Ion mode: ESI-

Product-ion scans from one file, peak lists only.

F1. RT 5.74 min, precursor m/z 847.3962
506.773 | 1.00; 427.064 | 0.99; 829.462 | 0.96; 833.658 | 0.89; 372.852 | 0.84

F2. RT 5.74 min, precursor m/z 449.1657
191.056 | 1.00; 269.139 | 0.73; 59.014 | 0.63; 199.097 | 0.32; 155.107 | 0.30; 85.029 | 0.25; 71.014 | 0.23; 209.118 | 0.18; 113.024 | 0.16; 137.097 | 0.15; 89.024 | 0.14; 75.009 | 0.12; 257.082 | 0.12; 207.102 | 0.11; 249.061 | 0.10; 99.009 | 0.10; 187.076 | 0.09; 123.045 | 0.08; 87.009 | 0.08; 273.133 | 0.07; 83.050 | 0.07; 57.034 | 0.07

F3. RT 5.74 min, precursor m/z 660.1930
214.108 | 1.00; 142.123 | 0.82; 269.046 | 0.80; 615.547 | 0.41; 313.363 | 0.39; 573.868 | 0.37

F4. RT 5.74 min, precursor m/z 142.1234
96.241 | 1.00; 95.772 | 0.94; 56.269 | 0.92; 54.274 | 0.89; 99.309 | 0.84; 108.568 | 0.80

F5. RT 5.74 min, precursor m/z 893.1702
217.535 | 1.00; 217.560 | 0.98; 116.897 | 0.51; 234.875 | 0.50; 232.655 | 0.46; 127.807 | 0.45; 76.205 | 0.39; 118.685 | 0.38

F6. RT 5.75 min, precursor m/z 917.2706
216.108 | 1.00; 694.182 | 0.27; 662.512 | 0.25; 96.059 | 0.22; 555.176 | 0.21; 297.049 | 0.21; 345.205 | 0.20; 292.246 | 0.20; 270.146 | 0.19; 187.208 | 0.19

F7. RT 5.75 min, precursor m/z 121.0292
56.239 | 1.00; 69.545 | 0.76; 53.615 | 0.72; 51.606 | 0.72; 61.765 | 0.72; 62.756 | 0.69; 78.866 | 0.66

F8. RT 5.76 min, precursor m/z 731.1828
459.456 | 1.00; 167.833 | 0.98; 224.202 | 0.95; 601.263 | 0.92; 193.207 | 0.85

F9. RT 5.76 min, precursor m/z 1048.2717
215.953 | 1.00; 466.567 | 0.19; 400.809 | 0.18; 321.681 | 0.18; 156.031 | 0.18; 142.824 | 0.17; 113.073 | 0.17

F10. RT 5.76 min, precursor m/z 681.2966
215.928 | 1.00; 486.110 | 0.17; 368.954 | 0.17; 168.139 | 0.16; 75.972 | 0.15

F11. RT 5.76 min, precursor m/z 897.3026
216.117 | 1.00; 146.303 | 0.16; 558.336 | 0.16; 109.683 | 0.16; 72.728 | 0.16; 83.830 | 0.15; 62.998 | 0.15

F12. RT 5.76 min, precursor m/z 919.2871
328.393 | 1.00; 303.841 | 0.99; 588.551 | 0.98; 338.734 | 0.92
